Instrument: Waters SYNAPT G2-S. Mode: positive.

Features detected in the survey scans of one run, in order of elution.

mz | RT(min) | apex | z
973.696 | 13.48 | 5.3e2 | -
740.649 | 13.48 | 4.6e2 | -
1021.691 | 13.48 | 4.2e2 | -
133.079 | 13.48 | 3.7e2 | -
758.548 | 13.51 | 5.3e2 | -
897.768 | 13.51 | 5.0e2 | -
519.375 | 13.51 | 4.7e2 | -
818.660 | 13.51 | 4.7e2 | -
627.541 | 13.51 | 4.1e2 | -
947.737 | 13.55 | 5.4e2 | -
625.313 | 13.55 | 5.3e2 | -
693.538 | 13.55 | 5.0e2 | -
910.733 | 13.55 | 4.9e2 | -
1003.678 | 13.55 | 4.7e2 | -
285.099 | 13.55 | 4.5e2 | -
747.584 | 13.55 | 4.2e2 | -
873.693 | 13.55 | 3.8e2 | -
845.601 | 13.60 | 5.5e2 | -
924.692 | 13.60 | 5.5e2 | -
843.716 | 13.60 | 5.3e2 | -
936.752 | 13.60 | 5.2e2 | -
911.659 | 13.60 | 4.9e2 | -
918.742 | 13.60 | 4.9e2 | -
246.865 | 13.60 | 4.8e2 | -
991.730 | 13.60 | 4.5e2 | -
154.100 | 13.60 | 4.4e2 | -
203.132 | 13.60 | 4.4e2 | -
137.990 | 13.60 | 4.3e2 | -
169.111 | 13.60 | 4.1e2 | -
222.174 | 13.60 | 4.1e2 | -
154.136 | 13.64 | 5.3e2 | -
970.748 | 13.64 | 5.2e2 | -
719.512 | 13.64 | 5.2e2 | -
935.741 | 13.64 | 5.2e2 | -
187.100 | 13.64 | 5.1e2 | -
932.674 | 13.64 | 4.7e2 | -
867.717 | 13.64 | 4.3e2 | -
247.170 | 13.64 | 4.1e2 | -
844.637 | 13.64 | 3.9e2 | -
997.686 | 13.64 | 3.8e2 | -
966.724 | 13.67 | 5.5e2 | -
1023.700 | 13.67 | 5.4e2 | -
898.689 | 13.67 | 4.4e2 | -
813.632 | 13.67 | 4.0e2 | -
726.634 | 13.67 | 4.0e2 | -
984.717 | 13.71 | 5.0e2 | -
152.096 | 13.71 | 4.1e2 | -
385.351 | 13.74 | 5.3e2 | -
839.608 | 13.74 | 5.2e2 | -
141.013 | 13.74 | 5.1e2 | -
139.126 | 13.74 | 4.7e2 | -
983.682 | 13.74 | 4.4e2 | -
802.572 | 13.74 | 3.7e2 | -
965.719 | 13.77 | 5.4e2 | -
945.684 | 13.77 | 5.2e2 | -
820.674 | 13.77 | 5.2e2 | -
635.654 | 13.77 | 5.0e2 | -
607.470 | 13.77 | 4.9e2 | -
952.732 | 13.77 | 4.2e2 | -
982.693 | 13.77 | 4.2e2 | -
441.327 | 13.83 | 5.2e2 | -
703.509 | 13.83 | 4.7e2 | -
769.603 | 13.83 | 4.5e2 | -
607.498 | 13.86 | 5.4e2 | -
120.058 | 13.86 | 5.3e2 | -
146.073 | 13.86 | 4.1e2 | -
787.615 | 13.90 | 5.2e2 | -
179.096 | 13.90 | 5.2e2 | -
166.101 | 13.90 | 3.6e2 | -
738.631 | 13.93 | 5.6e2 | -
605.485 | 13.93 | 5.2e2 | -
154.119 | 13.93 | 4.4e2 | -
1011.734 | 13.93 | 4.2e2 | -
178.136 | 13.93 | 3.8e2 | -
875.699 | 13.97 | 5.1e2 | -
818.660 | 13.97 | 4.8e2 | -
923.788 | 13.97 | 4.2e2 | -
615.635 | 14.00 | 5.4e2 | -
957.711 | 14.00 | 5.1e2 | -
855.614 | 14.00 | 4.7e2 | -
871.742 | 14.00 | 4.4e2 | -
494.398 | 14.00 | 4.1e2 | -
537.493 | 14.00 | 3.5e2 | -
767.669 | 14.06 | 5.3e2 | -
685.211 | 14.09 | 5.6e2 | -
342.309 | 14.09 | 4.7e2 | -
740.648 | 14.09 | 4.3e2 | -
931.709 | 14.12 | 5.5e2 | -
830.606 | 14.12 | 5.3e2 | -
825.629 | 14.12 | 5.2e2 | -
748.561 | 14.12 | 5.0e2 | -
833.604 | 14.12 | 4.7e2 | -
735.532 | 14.16 | 5.5e2 | -
840.301 | 14.16 | 4.1e2 | -
741.572 | 14.19 | 5.3e2 | -
738.589 | 14.19 | 4.6e2 | -
769.550 | 14.23 | 4.5e2 | -
769.603 | 14.23 | 4.4e2 | -
